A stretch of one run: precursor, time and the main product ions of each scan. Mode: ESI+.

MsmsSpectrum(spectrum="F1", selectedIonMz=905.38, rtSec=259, x=np.array([567.2484, 595.2430, 596.2787, 599.2817, 625.2203, 626.4537, 627.3083, 628.2542, 629.2988, 845.6137, 877.5349]), ab=np.array([12, 26, 2, 2, 18, 18, 100, 12, 3, 2, 4]))

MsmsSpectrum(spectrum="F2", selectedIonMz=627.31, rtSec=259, x=np.array([523.3573, 539.2366, 540.3692, 566.2144, 567.2891, 568.2694, 578.3318, 583.3027, 594.1548, 595.2123, 596.2966, 599.2267, 600.2255, 609.3181]), ab=np.array([4, 13, 3, 20, 57, 4, 3, 2, 4, 100, 9, 80, 8, 4]))

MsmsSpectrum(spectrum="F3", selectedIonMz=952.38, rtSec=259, x=np.array([586.2561, 613.2966, 623.2190, 627.2775, 641.2183, 642.2720, 645.2411, 655.2690, 656.2883, 673.1965, 674.2449, 919.3123, 920.4445, 923.4631, 932.5630, 933.3362]), ab=np.array([3, 3, 3, 3, 48, 18, 4, 17, 6, 100, 31, 9, 2, 3, 2, 5]))

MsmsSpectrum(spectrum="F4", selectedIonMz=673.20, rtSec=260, x=np.array([558.2341, 585.2618, 586.3027, 587.4191, 609.2625, 613.2104, 614.2439, 617.2578, 618.3185, 623.2460, 624.2433, 627.3279, 641.2811, 642.3157, 645.2502, 646.2948, 655.1905, 656.2664]), ab=np.array([8, 14, 43, 12, 8, 45, 22, 27, 8, 38, 11, 28, 100, 27, 44, 14, 36, 9]))

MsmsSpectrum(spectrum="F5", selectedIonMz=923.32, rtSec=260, x=np.array([514.4037, 541.3533, 558.3165, 600.2335, 601.2516, 611.2785, 612.2137, 613.2609, 625.2182, 626.2504, 627.2900, 643.1501, 644.2702, 645.2377, 836.4385, 878.6686, 879.4354, 905.3410]), ab=np.array([9, 8, 14, 47, 51, 24, 14, 9, 9, 7, 30, 100, 66, 75, 7, 22, 51, 11]))

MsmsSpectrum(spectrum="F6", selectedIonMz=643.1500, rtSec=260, x=np.array([539.2857, 553.0475, 557.3379, 570.3652, 582.2957, 583.3271, 584.2051, 593.2574, 597.2745, 598.3301, 600.2751, 611.2587, 612.2314, 614.2353, 615.3133, 616.2299, 625.1848, 626.3181]), ab=np.array([6, 4, 9, 4, 5, 10, 7, 4, 5, 4, 4, 100, 43, 15, 30, 7, 25, 9]))

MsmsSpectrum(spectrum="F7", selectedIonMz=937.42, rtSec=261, x=np.array([541.3046, 572.3226, 599.3253, 615.3043, 625.2190, 626.3904, 627.2629, 631.2973, 641.2790, 656.4019, 657.2684, 658.2448, 659.2302, 660.3900, 819.5659, 850.3943, 904.5360, 905.3542]), ab=np.array([6, 21, 8, 5, 12, 9, 75, 7, 22, 9, 50, 46, 100, 5, 9, 14, 5, 22]))

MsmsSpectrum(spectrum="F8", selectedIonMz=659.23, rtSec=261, x=np.array([491.3185, 539.4313, 541.1942, 565.2700, 571.1995, 572.2554, 586.2656, 598.1932, 599.2552, 600.2609, 608.3211, 609.1951, 615.2776, 626.2233, 627.2106, 630.3192, 631.3005, 641.2969]), ab=np.array([8, 8, 9, 7, 33, 100, 19, 24, 52, 9, 6, 16, 27, 33, 82, 12, 56, 25]))

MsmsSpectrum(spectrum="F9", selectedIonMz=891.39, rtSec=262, x=np.array([553.2740, 581.2855, 611.3276, 612.3095, 613.2363, 614.2543, 831.4081]), ab=np.array([30, 29, 51, 50, 100, 3, 5]))

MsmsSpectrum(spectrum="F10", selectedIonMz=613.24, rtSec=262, x=np.array([479.2661, 480.2631, 536.3005, 539.2516, 552.2578, 553.2755, 554.3968, 580.4253, 581.3011]), ab=np.array([24, 4, 2, 3, 38, 96, 3, 24, 100]))

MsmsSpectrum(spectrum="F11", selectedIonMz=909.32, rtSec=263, x=np.array([569.3271, 579.2076, 596.4224, 597.3171, 598.2858, 611.3292, 612.3160, 613.2891, 627.2595, 628.4054, 629.2723, 630.2171, 631.3070, 847.5321, 879.5246, 889.3755, 890.3132, 891.3099]), ab=np.array([4, 2, 4, 18, 7, 100, 59, 26, 4, 47, 87, 36, 10, 3, 3, 53, 56, 14]))

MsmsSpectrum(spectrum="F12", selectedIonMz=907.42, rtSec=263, x=np.array([567.2316, 568.3074, 569.3289, 595.2269, 596.3013, 597.3402, 611.2812, 627.2346, 628.2254, 629.1973, 630.3220, 845.4902, 873.4187, 877.4991, 878.5228, 889.2712]), ab=np.array([6, 6, 3, 19, 12, 7, 48, 100, 58, 36, 2, 2, 2, 3, 3, 21]))

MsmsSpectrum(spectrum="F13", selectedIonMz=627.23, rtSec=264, x=np.array([495.2970, 523.2417, 524.3181, 539.2505, 540.2651, 566.4266, 567.2608, 568.2040, 569.1558, 578.1442, 583.3875, 595.2182, 596.3304, 599.2543, 600.3039, 609.2426, 610.2828]), ab=np.array([2, 5, 3, 13, 8, 6, 54, 29, 2, 12, 3, 100, 41, 82, 44, 4, 3]))

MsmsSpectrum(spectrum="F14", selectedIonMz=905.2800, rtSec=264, x=np.array([567.2558, 595.2873, 625.2938, 626.5137, 627.2792, 628.2243, 629.2886, 845.4686, 873.5659, 877.5892]), ab=np.array([12, 25, 23, 22, 100, 6, 4, 3, 3, 5]))

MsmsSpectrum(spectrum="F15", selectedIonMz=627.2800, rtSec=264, x=np.array([523.3365, 539.2563, 565.5710, 566.2869, 567.2687, 568.3735, 583.3068, 594.4308, 595.2744, 596.3528, 599.2596, 609.2027]), ab=np.array([5, 16, 2, 21, 62, 2, 3, 5, 100, 4, 83, 4]))

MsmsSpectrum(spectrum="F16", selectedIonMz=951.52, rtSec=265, x=np.array([586.3239, 613.2686, 617.3719, 623.3264, 627.2383, 641.2451, 642.3201, 645.3033, 655.2524, 671.3656, 672.4244, 673.2077, 674.2601, 918.7335, 919.5076, 923.4294, 932.5248, 933.3935]), ab=np.array([5, 6, 3, 5, 4, 64, 5, 7, 14, 4, 14, 100, 3, 4, 7, 3, 4, 3]))

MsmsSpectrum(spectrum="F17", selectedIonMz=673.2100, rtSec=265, x=np.array([527.2446, 530.3292, 555.2353, 558.2242, 581.2841, 585.3081, 586.2984, 595.2541, 599.1501, 613.1891, 614.2831, 617.2641, 623.2044, 627.2374, 641.1935, 644.5449, 645.2599, 655.2774]), ab=np.array([5, 8, 6, 9, 7, 14, 31, 6, 5, 41, 11, 22, 27, 27, 100, 5, 40, 25]))

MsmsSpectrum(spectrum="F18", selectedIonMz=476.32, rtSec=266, x=np.array([144.9935, 159.1852, 173.1986, 175.1490, 183.0792, 187.2204, 223.1782, 239.2723, 253.2260, 255.2787, 271.2986, 272.2259, 283.1935, 323.1814, 370.4133, 457.4800, 458.5097, 461.3673]), ab=np.array([21, 36, 24, 31, 32, 31, 34, 35, 27, 29, 22, 41, 23, 33, 27, 22, 100, 46]))

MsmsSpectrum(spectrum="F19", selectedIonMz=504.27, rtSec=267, x=np.array([144.0613, 158.1449, 174.0740, 198.1085, 221.0842, 281.0540, 282.1120, 331.2240, 332.3224, 347.3433, 415.0761, 476.2629, 477.2965, 488.3815, 489.5315, 490.3661]), ab=np.array([2, 2, 100, 3, 2, 17, 3, 94, 9, 2, 3, 3, 6, 11, 4, 6]))

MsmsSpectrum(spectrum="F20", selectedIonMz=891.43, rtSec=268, x=np.array([553.2989, 554.3776, 580.5449, 581.3083, 582.3631, 611.2657, 612.2960, 613.2351, 614.2305, 831.4180]), ab=np.array([28, 5, 2, 28, 4, 39, 44, 100, 10, 4]))

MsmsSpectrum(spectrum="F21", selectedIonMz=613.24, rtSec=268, x=np.array([479.2331, 480.2498, 539.2861, 551.3036, 552.2936, 553.2824, 554.2877, 580.2477, 581.2213, 582.2680]), ab=np.array([24, 5, 3, 2, 38, 100, 9, 15, 100, 9]))

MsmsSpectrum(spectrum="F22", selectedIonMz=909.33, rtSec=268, x=np.array([568.2800, 569.2053, 596.3255, 597.2927, 598.2725, 611.2498, 612.2691, 613.2491, 627.2620, 628.3104, 629.2379, 630.2225, 631.3254, 847.5338, 875.2944, 889.3430, 890.3277, 891.3264]), ab=np.array([3, 5, 4, 17, 6, 100, 56, 23, 5, 42, 90, 35, 9, 3, 3, 49, 55, 13]))

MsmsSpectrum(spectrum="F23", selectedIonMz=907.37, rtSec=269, x=np.array([567.2573, 568.3063, 569.3428, 578.2453, 595.2255, 596.3220, 597.2839, 611.2615, 627.2380, 628.2380, 629.2236, 630.3716, 846.4630, 873.4407, 877.5184, 878.5251, 888.6162, 889.4013]), ab=np.array([6, 4, 3, 3, 18, 12, 6, 48, 100, 57, 36, 3, 2, 3, 3, 4, 3, 18]))

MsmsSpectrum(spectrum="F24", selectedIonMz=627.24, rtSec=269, x=np.array([523.2930, 524.3200, 539.2382, 540.3026, 566.2767, 567.2661, 568.2547, 578.2086, 583.4147, 595.2227, 596.3116, 599.2333, 600.2834, 609.2828]), ab=np.array([7, 3, 12, 9, 4, 65, 29, 12, 2, 100, 41, 81, 37, 3]))

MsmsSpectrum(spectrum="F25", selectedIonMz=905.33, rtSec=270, x=np.array([567.2972, 595.2726, 625.2566, 626.4656, 627.2768, 628.2711, 629.3391, 845.5113, 873.3927, 877.4127]), ab=np.array([10, 23, 30, 24, 100, 8, 2, 3, 2, 5]))

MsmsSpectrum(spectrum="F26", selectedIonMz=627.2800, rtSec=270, x=np.array([523.2654, 539.2711, 540.3051, 550.4030, 566.2121, 567.2531, 568.2800, 583.2971, 594.4213, 595.2526, 596.2656, 599.2717, 600.3262, 609.2305]), ab=np.array([6, 14, 2, 2, 32, 64, 3, 2, 6, 100, 6, 86, 4, 3]))

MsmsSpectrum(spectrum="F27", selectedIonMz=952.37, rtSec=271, x=np.array([586.3093, 613.2748, 623.3210, 627.2617, 641.2455, 642.2635, 645.2726, 655.2944, 656.3461, 672.4797, 673.2349, 674.2580, 833.4727, 919.2995, 920.3844, 923.4604, 924.5044, 933.3689]), ab=np.array([4, 4, 3, 3, 65, 29, 4, 14, 7, 10, 100, 47, 5, 15, 6, 4, 3, 8]))

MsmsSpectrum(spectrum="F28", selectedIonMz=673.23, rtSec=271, x=np.array([555.3604, 558.2604, 585.2509, 586.2881, 587.3307, 613.3073, 614.2430, 617.2709, 618.2891, 623.2369, 624.2662, 627.2641, 641.2236, 642.2527, 645.1584, 646.3153, 655.2091, 656.3560]), ab=np.array([12, 11, 14, 54, 16, 40, 24, 29, 14, 37, 13, 23, 100, 42, 53, 17, 33, 11]))

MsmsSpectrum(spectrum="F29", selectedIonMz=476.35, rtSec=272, x=np.array([159.0010, 173.0931, 183.1803, 197.1730, 209.1145, 213.2197, 239.1312, 249.2607, 253.2657, 267.2236, 272.1302, 323.3134, 370.3561, 417.3277, 443.4643, 457.7306, 458.4772, 461.3409]), ab=np.array([53, 34, 37, 45, 41, 33, 34, 31, 32, 31, 38, 36, 41, 31, 32, 44, 100, 41]))

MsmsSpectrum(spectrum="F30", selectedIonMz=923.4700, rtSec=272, x=np.array([514.2909, 558.3068, 600.3016, 601.2553, 611.2661, 612.3173, 625.2327, 626.2746, 627.2365, 642.4503, 643.2810, 644.2203, 645.1984, 836.4771, 878.6732, 879.4499, 904.4080, 905.5011]), ab=np.array([11, 9, 32, 34, 21, 14, 15, 10, 28, 22, 100, 64, 71, 10, 16, 35, 9, 10]))

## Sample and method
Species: Prochlorococcus marinus
Acquired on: LTQ XL
Preparation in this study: Total lipid extract of culture; LTQ XL mass spectrometry, positive ion mode.
Material: culture cells
Extract: total lipid extract
Strain: MIT 9215
Method: LTQ XL, positive mode
Data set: Prochlorococcus marinus str. MIT 9215 TLE positive mode
Keywords: Cyanobacteria, intact polar lipids, Prochlorococcus
Repository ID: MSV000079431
